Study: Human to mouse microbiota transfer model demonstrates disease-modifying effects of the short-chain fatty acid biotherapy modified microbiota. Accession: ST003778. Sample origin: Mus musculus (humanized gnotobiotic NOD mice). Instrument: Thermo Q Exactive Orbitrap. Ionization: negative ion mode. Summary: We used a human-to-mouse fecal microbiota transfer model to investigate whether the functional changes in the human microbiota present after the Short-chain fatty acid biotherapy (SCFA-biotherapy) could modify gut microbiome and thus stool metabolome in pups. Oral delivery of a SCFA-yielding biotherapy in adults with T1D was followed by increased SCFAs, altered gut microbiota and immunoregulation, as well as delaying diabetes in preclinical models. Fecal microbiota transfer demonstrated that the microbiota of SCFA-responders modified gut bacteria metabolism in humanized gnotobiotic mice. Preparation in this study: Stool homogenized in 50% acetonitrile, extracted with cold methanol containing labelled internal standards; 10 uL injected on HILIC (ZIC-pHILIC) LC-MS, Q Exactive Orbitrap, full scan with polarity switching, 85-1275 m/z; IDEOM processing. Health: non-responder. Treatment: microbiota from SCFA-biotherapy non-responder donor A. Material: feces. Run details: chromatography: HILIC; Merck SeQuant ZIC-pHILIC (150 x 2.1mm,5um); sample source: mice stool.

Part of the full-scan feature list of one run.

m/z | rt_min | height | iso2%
406.2674 | 5.48 | 3.5e5 | -
305.0870 | 5.48 | 3.0e5 | -
393.2636 | 5.48 | 2.8e5 | -
366.1182 | 5.48 | 2.8e5 | -
345.2276 | 5.50 | 4.1e5 | -
405.1597 | 5.50 | 3.5e5 | -
540.2547 | 5.50 | 3.0e5 | -
337.0924 | 5.52 | 6.0e5 | -
169.0980 | 5.52 | 4.0e5 | -
345.1674 | 5.52 | 3.4e5 | -
616.2227 | 5.52 | 2.1e5 | -
360.2108 | 5.52 | 2.1e5 | -
123.9018 | 5.53 | 9.3e5 | -
361.0926 | 5.53 | 3.4e5 | -
299.0558 | 5.53 | 3.2e5 | -
143.0711 | 5.53 | 2.7e5 | -
206.0455 | 5.53 | 2.4e5 | -
164.0714 | 5.53 | 2.3e5 | -
338.1233 | 5.53 | 2.1e5 | -
256.1183 | 5.55 | 8.1e5 | -
231.0508 | 5.55 | 4.1e5 | -
199.1084 | 5.55 | 3.1e5 | -
367.1507 | 5.55 | 3.0e5 | -
303.0721 | 5.55 | 2.9e5 | -
504.1767 | 5.55 | 2.8e5 | -
301.0728 | 5.55 | 2.2e5 | -
376.9968 | 5.55 | 2.1e5 | -
253.0710 | 5.56 | 1.3e6 | -
310.0926 | 5.56 | 5.8e5 | -
215.1287 | 5.56 | 4.4e5 | -
280.1184 | 5.56 | 3.9e5 | -
230.1030 | 5.56 | 3.8e5 | -
252.1352 | 5.56 | 3.1e5 | -
207.0663 | 5.56 | 2.7e5 | -
265.1194 | 5.56 | 2.5e5 | -
271.1187 | 5.56 | 2.5e5 | -
281.1142 | 5.56 | 2.4e5 | -
141.0555 | 5.56 | 2.4e5 | -
380.0992 | 5.56 | 2.4e5 | -
215.0923 | 5.56 | 2.3e5 | -
